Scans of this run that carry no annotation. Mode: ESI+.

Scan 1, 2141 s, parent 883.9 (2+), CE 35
419.5 <15>  662.5 <23>  749.4 <100>  777.5 <19>  862.5 <33>  865.1 <21>  866.2 <56>  975.6 <12>  1000.5 <48>  1018.5 <17>  1068.7 <17>  1069.6 <11>  1330.6 <24>  1348.5 <18>

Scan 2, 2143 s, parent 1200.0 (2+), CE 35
721.5 <21>  925.7 <17>  1039.5 <20>  1041.7 <23>  1114.6 <15>  1126.5 <27>  1181.7 <73>  1182.6 <100>  1183.7 <28>  1273.5 <15>  1330.6 <31>  1531.7 <21>  1588.7 <28>  1589.8 <22>

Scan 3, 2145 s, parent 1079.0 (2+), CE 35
893.4 <3>  946.5 <6>  964.5 <67>  997.9 <3>  1041.6 <7>  1061.0 <5>  1061.7 <7>  1063.6 <4>  1175.5 <16>  1176.5 <9>  1193.5 <100>  1264.6 <5>  1680.7 <13>  1880.8 <5>

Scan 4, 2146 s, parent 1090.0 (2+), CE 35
964.5 <22>  984.1 <7>  986.5 <100>  987.5 <18>  1052.8 <9>  1072.5 <26>  1073.2 <9>  1175.6 <16>  1176.6 <15>  1193.6 <20>  1215.6 <38>  1216.8 <8>  1286.7 <7>  1702.8 <10>

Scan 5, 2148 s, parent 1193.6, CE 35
795.3 <4>  802.4 <4>  981.5 <4>  990.4 <4>  992.5 <4>  1007.5 <3>  1061.5 <6>  1079.5 <4>  1157.4 <13>  1158.6 <15>  1165.7 <3>  1174.9 <16>  1175.6 <100>  1176.6 <40>

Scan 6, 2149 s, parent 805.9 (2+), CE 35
357.3 <19>  470.3 <15>  600.1 <18>  770.4 <8>  785.5 <9>  787.4 <72>  788.5 <100>  789.5 <32>  1038.6 <61>  1123.4 <17>  1141.6 <10>  1198.6 <67>  1236.5 <17>  1254.5 <24>

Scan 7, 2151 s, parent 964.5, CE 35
389.2 <62>  488.4 <42>  670.4 <100>  688.4 <43>  785.5 <54>  802.4 <65>  854.5 <28>  871.5 <48>  872.6 <64>  889.4 <59>  929.5 <27>  946.0 <38>  946.6 <96>  947.6 <77>

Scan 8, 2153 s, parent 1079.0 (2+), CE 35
946.4 <6>  947.5 <3>  964.5 <69>  1007.3 <3>  1041.6 <7>  1061.1 <6>  1061.7 <7>  1063.7 <5>  1175.5 <17>  1176.6 <9>  1193.5 <100>  1264.6 <4>  1680.8 <13>  1881.0 <3>

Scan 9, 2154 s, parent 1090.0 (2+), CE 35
499.2 <11>  964.5 <26>  986.6 <100>  987.6 <20>  1067.8 <11>  1071.7 <10>  1072.5 <16>  1073.2 <11>  1175.6 <17>  1176.5 <16>  1193.5 <23>  1215.7 <35>  1216.7 <13>  1702.9 <10>

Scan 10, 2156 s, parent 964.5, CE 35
389.3 <34>  488.2 <33>  575.3 <16>  670.3 <68>  688.6 <18>  785.4 <29>  802.5 <33>  854.4 <17>  871.5 <36>  872.6 <46>  889.4 <38>  911.6 <17>  946.5 <100>  947.6 <55>

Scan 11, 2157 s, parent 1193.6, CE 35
795.2 <3>  894.3 <2>  974.5 <2>  990.3 <5>  992.7 <2>  1061.4 <8>  1128.6 <3>  1131.6 <3>  1147.4 <2>  1157.5 <13>  1158.6 <15>  1174.5 <7>  1175.6 <100>  1176.6 <36>

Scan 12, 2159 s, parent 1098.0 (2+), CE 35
846.2 <22>  992.1 <19>  1002.5 <24>  1008.1 <13>  1017.1 <18>  1043.8 <13>  1046.8 <17>  1052.7 <19>  1071.9 <22>  1074.8 <20>  1075.9 <29>  1080.1 <49>  1080.8 <100>  1083.3 <19>

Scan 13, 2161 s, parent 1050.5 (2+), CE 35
889.5 <14>  890.5 <6>  893.4 <6>  907.4 <98>  932.0 <7>  1006.6 <6>  1032.5 <9>  1033.2 <8>  1094.5 <5>  1175.5 <29>  1176.5 <15>  1193.5 <100>  1207.7 <4>  1680.7 <11>

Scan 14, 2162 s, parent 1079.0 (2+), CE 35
946.5 <6>  964.5 <68>  1041.6 <8>  1060.9 <9>  1061.7 <13>  1063.6 <6>  1175.6 <18>  1176.6 <10>  1193.0 <8>  1193.6 <100>  1264.6 <5>  1662.9 <5>  1680.7 <12>  1880.6 <4>

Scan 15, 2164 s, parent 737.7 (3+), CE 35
403.2 <55>  663.4 <54>  711.0 <63>  720.3 <87>  726.6 <53>  766.7 <47>  774.9 <42>  791.5 <39>  896.6 <75>  905.2 <100>  1025.1 <37>  1033.0 <54>  1033.7 <46>  1091.6 <36>

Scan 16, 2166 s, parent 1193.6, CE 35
931.3 <5>  981.4 <4>  992.6 <4>  1061.5 <6>  1128.6 <4>  1130.0 <5>  1140.6 <5>  1148.7 <5>  1149.8 <4>  1157.6 <14>  1158.6 <17>  1175.0 <32>  1175.6 <100>  1176.6 <46>

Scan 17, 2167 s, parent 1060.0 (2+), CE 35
907.5 <28>  929.5 <100>  930.7 <31>  943.2 <11>  1000.3 <11>  1008.9 <17>  1043.8 <37>  1044.8 <21>  1175.5 <18>  1176.6 <18>  1193.5 <25>  1215.5 <39>  1216.6 <22>  1702.9 <13>

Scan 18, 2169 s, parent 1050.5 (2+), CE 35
889.5 <12>  890.5 <9>  907.4 <90>  932.0 <8>  989.3 <5>  998.0 <5>  1006.7 <6>  1032.9 <12>  1094.5 <4>  1175.5 <29>  1176.5 <13>  1193.6 <100>  1207.4 <4>  1680.8 <13>

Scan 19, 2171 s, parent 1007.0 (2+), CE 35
839.8 <36>  848.5 <38>  878.5 <84>  892.6 <28>  896.7 <72>  905.2 <100>  953.5 <40>  962.2 <88>  989.4 <59>  991.5 <65>  1120.5 <79>  1121.6 <25>  1134.6 <57>  1548.8 <35>

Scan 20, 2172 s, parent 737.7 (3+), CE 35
403.3 <61>  663.5 <59>  711.1 <71>  719.2 <45>  720.3 <100>  726.5 <65>  766.6 <57>  840.0 <44>  878.5 <45>  905.6 <52>  997.8 <49>  1024.8 <50>  1033.0 <50>  1033.6 <43>

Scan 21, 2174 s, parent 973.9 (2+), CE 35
447.3 <28>  633.4 <21>  690.5 <53>  777.5 <100>  778.5 <24>  890.5 <40>  940.8 <34>  955.4 <22>  956.4 <65>  1003.6 <16>  1039.4 <21>  1152.4 <41>  1170.4 <29>  1482.5 <20>

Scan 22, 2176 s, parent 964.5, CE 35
389.2 <34>  670.4 <68>  687.4 <33>  704.3 <25>  785.4 <24>  802.6 <39>  848.5 <31>  871.4 <44>  872.5 <29>  889.3 <31>  930.8 <78>  945.6 <30>  946.5 <100>  947.4 <50>

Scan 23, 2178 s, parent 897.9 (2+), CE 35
447.3 <20>  633.4 <11>  690.5 <37>  774.4 <7>  777.5 <100>  869.4 <7>  872.5 <7>  880.2 <31>  1000.4 <40>  1003.6 <11>  1018.4 <18>  1087.5 <11>  1330.6 <15>  1348.5 <11>

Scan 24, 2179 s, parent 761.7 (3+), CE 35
596.6 <25>  605.5 <32>  653.0 <21>  662.0 <20>  719.5 <18>  744.6 <18>  750.2 <100>  961.6 <55>  1004.1 <20>  1012.4 <20>  1060.4 <54>  1069.0 <68>  1069.6 <39>  1074.6 <19>

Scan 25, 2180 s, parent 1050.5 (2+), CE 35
889.5 <18>  890.4 <7>  907.5 <100>  932.1 <6>  989.4 <8>  997.8 <7>  1006.5 <6>  1028.8 <6>  1032.6 <23>  1033.6 <7>  1175.5 <22>  1176.6 <16>  1193.5 <96>  1680.6 <6>

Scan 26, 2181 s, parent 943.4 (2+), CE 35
447.4 <11>  667.3 <13>  773.6 <87>  777.4 <32>  797.1 <13>  832.6 <29>  890.5 <11>  901.4 <13>  916.6 <19>  920.3 <20>  921.5 <15>  924.8 <33>  925.6 <100>  926.5 <19>

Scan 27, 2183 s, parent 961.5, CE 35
504.5 <29>  571.3 <27>  572.2 <36>  589.3 <34>  617.4 <59>  667.4 <38>  684.6 <35>  685.3 <80>  702.3 <100>  798.4 <40>  815.5 <29>  846.5 <77>  943.6 <25>  944.5 <51>

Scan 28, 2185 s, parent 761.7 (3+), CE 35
596.6 <23>  605.5 <25>  652.8 <19>  662.1 <14>  741.4 <14>  750.2 <100>  961.5 <51>  1003.9 <20>  1012.8 <27>  1060.0 <15>  1060.7 <46>  1068.9 <38>  1069.5 <68>  1074.6 <19>

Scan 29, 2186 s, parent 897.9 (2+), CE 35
447.3 <21>  633.4 <14>  690.4 <38>  774.3 <8>  777.5 <100>  872.5 <7>  880.2 <32>  1000.5 <41>  1003.6 <13>  1018.5 <16>  1087.4 <12>  1105.5 <7>  1330.6 <15>  1348.6 <11>

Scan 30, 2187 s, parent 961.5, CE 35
554.3 <26>  571.4 <31>  572.3 <29>  617.4 <54>  667.4 <39>  684.4 <27>  685.2 <76>  702.4 <100>  798.4 <28>  815.4 <27>  846.6 <65>  860.5 <79>  943.7 <30>  944.6 <48>

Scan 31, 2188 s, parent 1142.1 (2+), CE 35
617.5 <27>  846.6 <43>  910.2 <43>  938.6 <26>  947.2 <24>  969.8 <27>  1003.9 <34>  1020.7 <23>  1029.3 <50>  1124.9 <54>  1437.7 <47>  1666.8 <34>  1818.9 <100>  1819.9 <77>

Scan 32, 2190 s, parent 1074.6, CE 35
617.5 <47>  685.3 <53>  702.3 <50>  780.3 <40>  798.4 <100>  815.5 <70>  846.6 <86>  911.5 <56>  1042.7 <47>  1043.7 <43>  1051.9 <73>  1055.4 <77>  1056.2 <98>  1056.8 <60>

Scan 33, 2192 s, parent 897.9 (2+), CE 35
447.3 <19>  633.4 <12>  690.4 <35>  774.3 <7>  777.5 <100>  880.0 <21>  880.6 <9>  1000.4 <45>  1003.7 <12>  1018.4 <17>  1087.5 <12>  1105.4 <7>  1330.6 <14>  1348.6 <12>

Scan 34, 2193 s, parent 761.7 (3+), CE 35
596.6 <22>  605.4 <19>  653.5 <18>  743.4 <16>  744.4 <32>  749.6 <29>  750.3 <88>  961.6 <45>  1004.2 <17>  1012.4 <20>  1051.8 <16>  1060.4 <43>  1069.3 <100>  1074.7 <16>

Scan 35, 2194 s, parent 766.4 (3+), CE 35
596.3 <17>  597.1 <26>  605.7 <31>  653.1 <38>  746.3 <19>  748.9 <32>  754.4 <21>  755.0 <100>  975.6 <69>  976.6 <22>  1012.7 <20>  1060.4 <35>  1069.1 <25>  1069.8 <20>

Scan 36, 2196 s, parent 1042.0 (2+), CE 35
848.6 <38>  878.6 <63>  896.5 <38>  905.0 <41>  962.1 <51>  988.9 <70>  991.6 <53>  997.5 <100>  998.2 <90>  1024.6 <35>  1025.4 <46>  1120.6 <72>  1205.6 <46>  1808.9 <34>

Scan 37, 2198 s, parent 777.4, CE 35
276.3 <10>  390.4 <9>  447.3 <27>  585.3 <9>  586.2 <12>  633.5 <31>  715.5 <14>  716.5 <14>  733.6 <10>  741.4 <16>  742.5 <20>  758.8 <19>  759.4 <100>  760.4 <77>

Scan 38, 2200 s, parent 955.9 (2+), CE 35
690.5 <4>  749.5 <5>  777.5 <10>  881.2 <12>  889.9 <100>  890.5 <43>  891.6 <3>  937.8 <5>  938.6 <6>  1030.4 <4>  1116.4 <4>  1360.4 <3>  1778.8 <26>  1779.8 <11>

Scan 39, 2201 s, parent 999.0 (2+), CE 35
484.4 <67>  802.4 <26>  854.7 <44>  967.8 <31>  980.4 <38>  981.2 <62>  1081.7 <25>  1143.7 <26>  1195.8 <41>  1310.6 <100>  1423.6 <45>  1424.2 <29>  1495.8 <43>  1513.8 <43>

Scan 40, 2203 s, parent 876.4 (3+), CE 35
579.3 <12>  858.4 <9>  859.3 <7>  864.8 <15>  992.6 <7>  1016.1 <47>  1016.8 <63>  1097.9 <21>  1141.9 <11>  1213.5 <26>  1214.4 <7>  1248.0 <7>  1257.0 <100>  1257.8 <22>

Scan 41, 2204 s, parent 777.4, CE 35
276.2 <11>  447.3 <25>  586.3 <12>  633.5 <25>  690.5 <7>  715.5 <11>  716.4 <8>  733.6 <10>  741.4 <16>  742.5 <19>  747.4 <7>  758.4 <10>  759.4 <100>  760.5 <60>

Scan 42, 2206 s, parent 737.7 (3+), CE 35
403.3 <87>  663.6 <45>  702.2 <38>  711.1 <75>  719.6 <71>  720.5 <100>  726.2 <96>  766.8 <42>  791.4 <43>  840.2 <43>  896.3 <49>  897.1 <42>  905.3 <74>  1033.5 <86>

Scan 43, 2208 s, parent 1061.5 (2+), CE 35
893.5 <30>  897.5 <17>  915.6 <100>  916.6 <20>  1007.2 <21>  1016.0 <16>  1043.9 <64>  1044.8 <35>  1189.6 <24>  1190.6 <16>  1207.6 <23>  1229.6 <61>  1230.6 <16>  1716.9 <19>

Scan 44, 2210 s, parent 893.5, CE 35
389.4 <9>  488.3 <6>  571.2 <4>  575.4 <4>  670.3 <26>  688.4 <13>  784.5 <9>  785.4 <8>  802.5 <17>  857.5 <4>  858.5 <13>  874.9 <25>  875.6 <100>  876.5 <60>

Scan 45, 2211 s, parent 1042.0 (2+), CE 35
875.5 <39>  876.5 <100>  905.2 <20>  927.6 <65>  962.3 <20>  988.9 <50>  989.6 <36>  997.8 <85>  1024.0 <35>  1024.6 <47>  1189.5 <27>  1190.4 <44>  1191.4 <21>  1207.5 <37>

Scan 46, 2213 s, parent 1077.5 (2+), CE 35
964.5 <79>  1033.3 <9>  1038.9 <8>  1041.3 <7>  1047.6 <17>  1051.9 <11>  1056.9 <10>  1060.7 <61>  1061.5 <21>  1063.7 <7>  1175.4 <15>  1176.6 <13>  1193.5 <100>  1680.8 <11>

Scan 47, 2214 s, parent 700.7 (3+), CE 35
512.1 <18>  565.4 <19>  571.4 <20>  604.3 <32>  656.3 <19>  664.9 <22>  673.4 <52>  682.3 <94>  683.0 <66>  683.6 <100>  684.5 <21>  685.7 <21>  691.6 <47>  893.7 <22>

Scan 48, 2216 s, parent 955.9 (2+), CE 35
690.4 <2>  749.4 <3>  761.5 <2>  777.5 <7>  881.0 <6>  881.6 <5>  890.2 <100>  937.6 <4>  938.7 <4>  1030.3 <2>  1116.5 <3>  1778.8 <16>  1780.0 <6>  1790.6 <2>

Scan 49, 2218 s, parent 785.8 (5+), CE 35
653.6 <4>  739.2 <3>  742.6 <13>  745.6 <14>  746.2 <100>  747.3 <5>  767.4 <3>  768.3 <2>  810.6 <2>  911.4 <7>  932.4 <44>

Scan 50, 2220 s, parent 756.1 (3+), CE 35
596.6 <34>  630.8 <41>  639.5 <44>  710.9 <26>  737.9 <25>  738.6 <29>  741.3 <25>  744.4 <100>  961.5 <71>  962.4 <24>  995.7 <24>  1003.7 <28>  1060.5 <35>  1061.1 <23>

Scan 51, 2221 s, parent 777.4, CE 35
276.1 <13>  447.4 <30>  585.2 <11>  586.3 <13>  633.4 <34>  715.5 <11>  733.6 <13>  741.4 <20>  742.4 <18>  747.4 <9>  758.8 <26>  759.6 <100>  760.5 <64>  765.4 <11>

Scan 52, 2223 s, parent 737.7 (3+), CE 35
403.3 <43>  663.4 <47>  710.8 <69>  719.4 <62>  720.4 <81>  726.5 <74>  766.3 <44>  791.5 <41>  896.8 <45>  905.2 <100>  962.2 <36>  997.8 <52>  1033.1 <59>  1033.9 <35>

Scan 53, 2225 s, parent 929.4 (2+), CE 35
450.2 <24>  521.4 <48>  634.4 <30>  749.4 <79>  875.4 <20>  907.2 <20>  911.4 <51>  912.5 <81>  983.5 <100>  1109.4 <32>  1114.6 <57>  1261.6 <35>  1337.5 <27>  1550.8 <24>

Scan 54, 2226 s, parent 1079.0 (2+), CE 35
802.5 <6>  932.3 <6>  963.9 <12>  964.6 <61>  1046.7 <8>  1057.0 <6>  1060.8 <53>  1061.6 <21>  1063.0 <7>  1094.3 <7>  1175.5 <8>  1176.6 <13>  1193.5 <100>  1680.7 <8>

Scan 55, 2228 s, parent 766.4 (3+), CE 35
596.6 <35>  605.4 <26>  653.2 <41>  662.1 <26>  746.3 <23>  749.3 <32>  754.9 <100>  755.6 <40>  975.6 <47>  976.6 <20>  1060.7 <22>  1068.3 <19>  1069.2 <45>  1077.2 <53>

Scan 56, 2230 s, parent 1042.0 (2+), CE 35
875.6 <55>  876.5 <83>  878.5 <45>  927.7 <57>  962.2 <42>  989.1 <79>  991.6 <37>  997.5 <100>  998.2 <66>  1023.4 <37>  1024.1 <48>  1024.8 <71>  1120.7 <42>  1190.6 <51>

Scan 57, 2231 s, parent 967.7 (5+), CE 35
907.4 <18>  911.3 <25>  936.4 <15>  943.5 <20>  944.9 <12>  945.7 <20>  949.7 <42>  950.6 <30>  1151.9 <28>  1156.5 <36>  1209.3 <17>  1210.0 <39>  1214.8 <100>  1314.8 <13>

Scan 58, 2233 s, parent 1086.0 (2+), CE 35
893.4 <5>  946.5 <11>  947.6 <5>  964.4 <100>  1048.5 <7>  1059.7 <4>  1067.8 <5>  1068.7 <11>  1189.5 <25>  1190.5 <16>  1207.5 <95>  1278.6 <4>  1694.9 <9>  1894.9 <4>

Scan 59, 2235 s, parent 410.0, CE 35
156.0 <7>  183.9 <19>  186.0 <30>  200.1 <25>  210.1 <5>  232.0 <98>  263.9 <28>  265.0 <43>  266.0 <100>  350.0 <64>  391.2 <6>  392.1 <6>  393.1 <5>

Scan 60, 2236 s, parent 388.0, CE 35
210.0 <100>  327.9 <9>  369.9 <33>  370.9 <2>

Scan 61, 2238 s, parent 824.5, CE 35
437.3 <6>  710.3 <6>  719.3 <4>  763.4 <7>  777.4 <4>  778.4 <4>  779.4 <5>  787.8 <7>  789.3 <5>  795.4 <13>  796.4 <12>  805.5 <50>  806.6 <70>  807.4 <100>

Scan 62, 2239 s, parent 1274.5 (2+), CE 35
491.4 <29>  839.3 <20>  968.5 <25>  1039.5 <100>  1040.5 <25>  1152.6 <24>  1223.6 <24>  1256.8 <21>  1396.5 <17>  1509.5 <54>  1510.5 <27>  1580.6 <17>  1709.5 <15>  1710.6 <15>

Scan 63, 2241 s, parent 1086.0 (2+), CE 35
893.5 <4>  946.5 <8>  947.6 <4>  964.5 <100>  1048.6 <8>  1059.5 <3>  1068.4 <12>  1164.6 <3>  1189.5 <25>  1190.6 <15>  1207.5 <98>  1278.5 <5>  1694.7 <12>  1894.9 <4>

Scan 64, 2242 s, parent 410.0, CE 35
156.1 <6>  184.1 <18>  186.0 <31>  200.0 <25>  210.0 <4>  232.1 <100>  264.0 <28>  265.0 <38>  266.0 <95>  280.1 <2>  350.0 <63>  391.2 <3>  392.1 <4>  393.1 <5>

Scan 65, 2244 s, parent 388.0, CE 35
210.0 <100>  327.9 <8>  370.0 <31>  371.0 <2>

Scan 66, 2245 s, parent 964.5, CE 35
389.2 <43>  488.3 <46>  575.3 <27>  670.4 <100>  688.5 <33>  785.4 <56>  802.4 <58>  854.4 <32>  871.5 <57>  872.6 <60>  889.6 <53>  946.0 <27>  946.6 <84>  947.6 <72>

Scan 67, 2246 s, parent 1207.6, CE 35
988.4 <3>  1004.6 <3>  1006.4 <4>  1007.5 <3>  1075.4 <7>  1145.5 <3>  1153.5 <3>  1154.6 <4>  1161.5 <3>  1171.5 <14>  1172.6 <15>  1179.6 <4>  1189.5 <100>  1190.5 <37>

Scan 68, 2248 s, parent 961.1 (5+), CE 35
588.5 <2>  903.4 <27>  1074.7 <2>  1076.6 <3>  1144.2 <9>  1148.1 <2>  1148.7 <12>  1203.6 <11>  1204.2 <100>  1237.0 <4>  1266.1 <3>  1303.9 <4>  1304.5 <4>

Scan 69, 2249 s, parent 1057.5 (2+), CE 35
889.5 <14>  890.5 <6>  893.4 <5>  907.4 <93>  939.0 <5>  996.2 <5>  1020.6 <5>  1039.5 <7>  1040.3 <10>  1189.6 <28>  1190.6 <13>  1207.5 <100>  1208.5 <5>  1694.8 <10>

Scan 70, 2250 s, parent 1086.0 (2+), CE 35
893.5 <7>  946.5 <12>  962.4 <6>  964.4 <99>  1032.7 <11>  1048.6 <11>  1058.5 <7>  1067.7 <12>  1068.5 <42>  1189.6 <28>  1190.6 <19>  1207.5 <100>  1694.8 <14>  1894.9 <7>

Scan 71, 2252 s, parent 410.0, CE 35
156.0 <7>  184.1 <17>  186.1 <28>  200.0 <26>  210.0 <5>  232.0 <96>  264.0 <29>  265.0 <41>  266.0 <100>  350.0 <62>  392.2 <3>  393.0 <5>

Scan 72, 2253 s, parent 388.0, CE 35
210.0 <100>  328.0 <9>  370.0 <32>

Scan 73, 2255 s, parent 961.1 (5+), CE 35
538.9 <3>  903.3 <26>  928.0 <2>  1041.6 <3>  1074.7 <2>  1076.5 <4>  1144.1 <10>  1148.5 <17>  1198.2 <2>  1203.5 <21>  1204.2 <100>  1237.1 <6>  1266.1 <4>  1304.1 <7>

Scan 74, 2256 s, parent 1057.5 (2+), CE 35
889.4 <15>  890.4 <9>  893.5 <5>  907.4 <92>  939.1 <8>  1004.9 <5>  1020.6 <4>  1040.0 <18>  1189.5 <26>  1190.6 <15>  1207.5 <100>  1221.7 <5>  1676.8 <5>  1694.7 <14>

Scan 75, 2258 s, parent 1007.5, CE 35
662.5 <6>  791.5 <28>  804.3 <4>  848.3 <3>  877.4 <3>  891.4 <3>  894.4 <3>  962.5 <6>  963.6 <7>  971.3 <3>  972.4 <24>  979.5 <5>  989.4 <100>  990.5 <67>

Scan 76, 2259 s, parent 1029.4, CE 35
866.5 <3>  876.5 <4>  894.5 <15>  910.7 <4>  920.6 <7>  930.5 <4>  938.5 <63>  957.6 <12>  967.5 <9>  985.4 <100>  986.5 <4>  1001.5 <54>  1011.5 <36>  1012.5 <10>

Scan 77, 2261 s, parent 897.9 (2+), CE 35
447.3 <20>  633.4 <13>  690.4 <39>  774.4 <10>  777.5 <100>  872.5 <9>  879.3 <9>  880.2 <32>  1000.4 <44>  1003.6 <12>  1018.4 <17>  1087.5 <13>  1330.6 <14>  1348.5 <12>

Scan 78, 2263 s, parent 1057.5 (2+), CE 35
802.4 <5>  889.5 <17>  890.4 <6>  893.5 <4>  907.4 <96>  938.9 <7>  1004.9 <6>  1039.4 <12>  1040.1 <12>  1094.5 <5>  1189.6 <26>  1190.5 <16>  1207.5 <100>  1694.7 <12>

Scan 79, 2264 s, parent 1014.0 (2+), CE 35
820.4 <89>  930.1 <12>  938.8 <33>  939.7 <18>  948.0 <38>  991.8 <13>  995.8 <34>  996.6 <36>  997.5 <13>  1094.4 <10>  1189.4 <14>  1204.3 <13>  1207.6 <100>  1234.5 <22>

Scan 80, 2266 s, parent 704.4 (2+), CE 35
549.4 <28>  561.4 <21>  602.4 <33>  644.4 <40>  669.4 <20>  681.4 <23>  685.5 <30>  686.6 <100>  690.4 <21>  695.3 <53>  745.5 <18>  763.5 <50>  906.5 <23>  1007.6 <30>

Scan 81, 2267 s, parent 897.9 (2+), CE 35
447.3 <21>  633.4 <12>  690.5 <39>  777.5 <100>  778.5 <28>  879.9 <25>  880.6 <22>  1000.4 <39>  1001.4 <13>  1003.7 <11>  1018.4 <15>  1087.5 <11>  1330.5 <14>  1348.5 <10>

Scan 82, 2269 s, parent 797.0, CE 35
410.0 <18>  505.3 <30>  625.2 <15>  652.4 <38>  737.0 <14>  750.6 <18>  765.5 <36>  777.1 <21>  778.1 <37>  779.2 <100>  780.3 <17>  781.4 <17>  782.2 <16>  787.6 <19>

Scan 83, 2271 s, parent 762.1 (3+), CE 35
596.8 <26>  605.8 <32>  653.4 <34>  662.4 <26>  750.4 <100>  961.6 <79>  962.6 <27>  1004.3 <28>  1012.9 <26>  1013.5 <23>  1060.5 <28>  1061.2 <33>  1069.4 <61>  1070.0 <75>

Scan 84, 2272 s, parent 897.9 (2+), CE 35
447.3 <25>  633.4 <15>  690.4 <45>  777.4 <100>  869.4 <9>  879.8 <27>  880.4 <24>  1000.4 <44>  1003.7 <11>  1018.5 <19>  1087.5 <12>  1144.5 <9>  1330.6 <20>  1348.4 <16>

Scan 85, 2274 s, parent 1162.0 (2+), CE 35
964.5 <100>  1072.1 <6>  1077.5 <8>  1088.7 <7>  1124.7 <6>  1140.0 <6>  1143.7 <21>  1144.5 <25>  1246.5 <9>  1278.5 <8>  1341.6 <23>  1342.6 <25>  1359.4 <98>  1846.7 <12>

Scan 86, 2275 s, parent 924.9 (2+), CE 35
670.6 <56>  826.5 <68>  827.4 <24>  893.5 <46>  902.5 <27>  906.5 <46>  907.3 <94>  908.1 <19>  915.8 <76>  1042.6 <23>  1129.6 <47>  1339.7 <100>  1340.8 <51>  1573.8 <19>

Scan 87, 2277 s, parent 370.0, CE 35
115.0 <7>  145.0 <14>  148.9 <6>  160.0 <33>  177.0 <14>  191.5 <22>  192.1 <100>  207.9 <7>  208.9 <48>  224.0 <16>  281.0 <12>  310.1 <7>  351.0 <11>  352.0 <18>

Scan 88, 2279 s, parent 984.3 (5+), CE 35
911.0 <7>  928.1 <12>  932.4 <75>  967.8 <17>  1013.7 <16>  1051.2 <10>  1080.1 <22>  1080.7 <13>  1113.3 <14>  1176.5 <7>  1193.5 <14>  1237.3 <7>  1242.1 <9>  1242.9 <100>

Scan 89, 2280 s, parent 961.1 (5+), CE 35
604.1 <7>  653.4 <8>  654.1 <6>  746.8 <16>  903.5 <22>  911.0 <9>  911.7 <11>  935.5 <4>  941.8 <5>  1144.2 <9>  1148.6 <17>  1204.2 <100>  1266.4 <4>  1304.4 <7>

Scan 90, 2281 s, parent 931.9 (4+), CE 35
862.9 <9>  910.9 <12>  967.8 <14>  975.7 <13>  1013.7 <33>  1051.0 <16>  1051.7 <14>  1074.8 <9>  1080.4 <100>  1113.5 <70>  1125.0 <13>  1150.0 <20>  1150.6 <32>  1156.1 <41>

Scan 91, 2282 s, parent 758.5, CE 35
385.2 <19>  409.0 <17>  470.3 <25>  480.3 <37>  496.3 <14>  498.3 <75>  514.2 <13>  538.2 <28>  599.3 <10>  608.8 <9>  609.5 <48>  627.3 <100>  722.6 <17>  740.4 <40>

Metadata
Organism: Homo sapiens
Instrument: Thermo LTQ XL
Sample: fraction: gel slice A; treatment: exercise on treadmill; material: sweat; method: gel loaded with 2ug_Protein; chromatography: Reversed phase; Easy-Spray PepMap 50µm x 150µm, 100Å, 2µm
Study: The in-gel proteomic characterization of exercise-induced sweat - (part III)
